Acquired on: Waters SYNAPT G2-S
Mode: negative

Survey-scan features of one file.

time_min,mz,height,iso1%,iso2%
1.95,234.041,1.0e3,-,-
1.95,290.070,6.6e2,-,-
1.97,203.997,3.5e3,-,-
1.97,309.011,3.4e3,-,-
1.97,227.103,2.9e3,-,-
1.97,491.104,2.6e3,-,-
1.97,100.003,2.5e3,-,-
1.97,264.090,2.3e3,-,-
1.97,234.077,2.0e3,-,-
1.97,339.067,1.7e3,-,-
1.97,119.050,1.7e3,-,-
1.97,289.001,1.7e3,-,-
1.97,316.151,1.4e3,-,-
1.97,198.077,1.2e3,-,-
1.97,147.030,1.2e3,-,-
1.97,311.077,1.1e3,-,-
1.97,337.150,9.8e2,-,-
1.97,363.130,8.3e2,-,-
1.97,222.043,7.3e2,-,-
1.97,300.018,7.1e2,-,-
1.97,231.085,6.8e2,-,-
1.97,318.065,6.1e2,-,-
1.97,337.055,5.9e2,-,-
1.99,419.192,3.2e3,-,-
1.99,249.007,3.1e3,-,-
1.99,188.092,3.0e3,-,-
1.99,333.118,2.7e3,-,-
1.99,303.144,2.4e3,-,-
1.99,389.145,2.0e3,-,-
1.99,327.072,1.8e3,-,-
1.99,298.140,1.5e3,-,-
1.99,209.030,1.4e3,-,-
1.99,219.123,8.5e2,-,-
1.99,353.087,3.7e2,-,-
2.00,175.097,4.2e3,-,-
2.00,306.101,4.2e3,-,-
2.00,223.061,3.3e3,-,-
2.00,361.113,2.9e3,-,-
2.00,149.027,2.9e3,-,-
2.00,244.976,1.6e3,-,-
2.00,301.129,8.6e2,-,-
2.00,165.018,7.3e2,-,-
2.00,577.121,7.2e2,-,-
2.00,619.136,6.4e2,-,-
2.00,545.058,4.0e2,-,-
2.02,227.997,3.5e3,-,-
2.02,301.056,3.2e3,-,-
2.02,108.021,1.2e3,-,-
2.02,189.336,1.0e3,-,-
2.02,191.994,4.8e2,-,-
2.05,313.056,4.1e3,-,-
2.05,137.024,3.7e3,-,-
2.05,230.013,3.1e3,-,-
2.07,389.181,3.3e3,-,-
2.07,417.176,2.6e3,22,-
2.07,509.168,2.1e3,-,-
2.07,228.087,2.1e3,-,-
2.07,234.973,1.3e3,-,-
2.07,284.027,1.3e3,-,-
2.07,261.044,1.1e3,-,-
2.07,321.084,4.7e2,-,-
2.07,147.046,4.6e2,-,-
2.08,216.088,4.0e3,-,-
2.08,621.110,3.5e3,32,-
2.08,307.086,2.3e3,-,-
2.08,325.095,1.9e3,-,-
2.08,211.061,1.4e3,-,-
2.08,178.984,1.3e3,-,-
2.08,307.104,1.3e3,-,-
2.08,287.150,1.2e3,-,-
2.08,142.050,1.1e3,-,-
2.08,431.155,9.8e2,-,-
2.08,271.061,8.6e2,-,-
2.08,289.038,8.5e2,-,-
2.08,287.022,7.8e2,-,-
2.08,177.056,7.4e2,-,-
2.08,276.091,7.1e2,-,-
2.08,213.076,6.7e2,-,-
2.08,375.088,6.0e2,-,-
2.08,379.161,5.7e2,-,-
2.08,266.106,5.6e2,-,-
2.08,291.054,5.5e2,-,-
2.10,253.072,2.2e3,-,-
2.10,332.081,1.9e3,-,-
2.10,315.072,1.1e3,-,-
2.10,199.007,1.1e3,-,-
2.10,290.035,1.0e3,-,-
2.10,321.119,9.8e2,-,-
2.10,342.167,6.7e2,-,-
2.10,354.084,6.0e2,-,-
2.10,385.079,4.0e2,-,-
2.12,383.099,4.2e3,-,-
2.12,229.017,3.2e3,-,-
2.12,429.141,2.9e3,-,-
2.12,149.061,2.8e3,-,-
2.12,114.092,2.5e3,-,-
2.12,195.066,2.1e3,-,-
2.12,133.029,1.8e3,-,-
2.12,189.113,1.7e3,-,-
2.12,131.071,1.7e3,-,-
